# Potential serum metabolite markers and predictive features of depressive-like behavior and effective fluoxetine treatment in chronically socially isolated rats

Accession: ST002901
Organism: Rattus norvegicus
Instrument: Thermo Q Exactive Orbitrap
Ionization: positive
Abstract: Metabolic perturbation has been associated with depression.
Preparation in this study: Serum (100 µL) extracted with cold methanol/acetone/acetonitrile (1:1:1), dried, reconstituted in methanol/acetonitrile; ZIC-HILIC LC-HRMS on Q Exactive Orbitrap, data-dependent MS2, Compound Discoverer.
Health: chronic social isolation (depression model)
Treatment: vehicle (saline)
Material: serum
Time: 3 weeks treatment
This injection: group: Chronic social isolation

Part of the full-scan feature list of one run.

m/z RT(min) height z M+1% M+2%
256.001 16.13 1.4e5 - - -
224.139 16.13 1.3e5 - - -
139.050 16.13 1.2e5 - - -
107.060 16.13 1.0e5 - - -
134.071 16.13 1.0e5 - - -
100.055 16.13 8.9e4 - - -
342.138 16.13 7.9e4 - - -
365.065 16.13 7.3e4 - - -
159.113 16.13 6.6e4 - - -
139.086 16.13 4.4e4 - - -
134.063 16.13 4.2e4 - - -
230.211 16.13 3.9e4 - - -
126.018 16.13 3.3e4 - - -
173.128 16.13 3.0e4 - - -
256.175 16.13 3.0e4 - - -
134.060 16.13 2.9e4 - - -
83.076 16.13 2.7e4 - - -
121.039 16.13 2.7e4 - - -
167.089 16.13 2.7e4 - - -
546.351 16.13 2.2e4 - - -
83.079 16.13 2.1e4 - - -
277.200 16.13 2.1e4 - - -
156.071 16.18 5.8e5 - - -
164.091 16.18 5.7e5 - - -
156.068 16.18 3.6e5 - - -
320.157 16.18 1.7e5 - - -
156.087 16.18 1.6e5 - - -
110.068 16.18 1.5e5 - - -
167.092 16.18 8.7e4 - - -
83.080 16.18 5.4e4 - - -
374.076 16.18 2.8e4 - - -
136.087 16.18 2.7e4 - - -
152.107 16.18 2.0e4 - - -
139.098 16.18 1.8e4 - - -
92.037 16.18 1.8e4 - - -
187.070 16.24 5.3e5 - - -
60.045 16.24 2.9e5 - - -
218.149 16.24 1.3e5 - - -
289.150 16.24 7.2e4 - - -
355.109 16.24 6.3e4 - - -
83.067 16.24 6.1e4 - - -
83.040 16.24 5.4e4 - - -
132.102 16.29 1.4e6 - - -
88.076 16.29 1.2e6 - - -
130.159 16.29 7.3e5 - - -
200.040 16.29 5.2e5 1 6 -
141.113 16.29 3.7e5 - - -
377.091 16.29 7.7e4 - - -
172.152 16.29 5.4e4 - - -
387.046 16.29 5.0e4 - - -
137.071 16.29 2.9e4 - - -
72.081 16.35 3.1e5 - - -
84.081 16.40 9.3e5 - - -
219.082 16.40 1.8e5 - - -
260.171 16.40 7.5e4 - - -
253.129 16.40 5.9e4 - - -
98.096 16.40 3.2e4 - - -
371.211 16.46 3.4e5 - - -
175.106 16.46 2.9e5 - - -
223.143 16.46 1.7e5 - - -
179.089 16.46 1.4e5 - - -
175.100 16.46 1.2e5 - - -
719.432 16.46 8.1e4 - - -
151.086 16.46 2.2e4 - - -
523.341 16.51 7.5e5 1 22 -
70.065 16.51 6.6e5 - - -
184.123 16.51 6.4e5 - - -
359.238 16.51 4.9e5 - - -
697.451 16.51 3.7e5 - - -
157.108 16.51 3.4e5 - - -
131.129 16.51 2.4e5 - - -
184.129 16.51 2.2e5 - - -
138.105 16.51 2.0e5 - - -
167.104 16.51 1.8e5 - - -
122.084 16.51 1.5e5 - - -
207.108 16.51 9.3e4 - - -
115.086 16.51 8.8e4 - - -
857.124 16.51 8.5e4 - - -
292.197 16.51 7.7e4 - - -
180.073 16.51 7.1e4 - - -
857.170 16.51 4.9e4 - - -
213.074 16.51 4.5e4 - - -
140.081 16.51 4.2e4 - - -
82.052 16.51 3.9e4 - - -
83.043 16.51 3.6e4 - - -
154.049 16.51 3.1e4 - - -
119.060 16.51 2.5e4 - - -
175.112 16.56 1.3e6 - - -
252.134 16.56 2.0e5 - - -
83.040 16.56 4.8e4 - - -
174.112 16.56 4.4e4 - - -
381.219 16.56 4.2e4 - - -
85.039 16.56 3.3e4 - - -
75.063 16.56 2.5e4 - - -
164.106 16.56 2.3e4 - - -
152.026 16.56 2.0e4 - - -
122.071 16.56 1.9e4 - - -
154.990 16.62 1.3e6 - - -
144.982 16.62 1.0e6 1 4 -
138.995 16.62 7.7e5 - - -
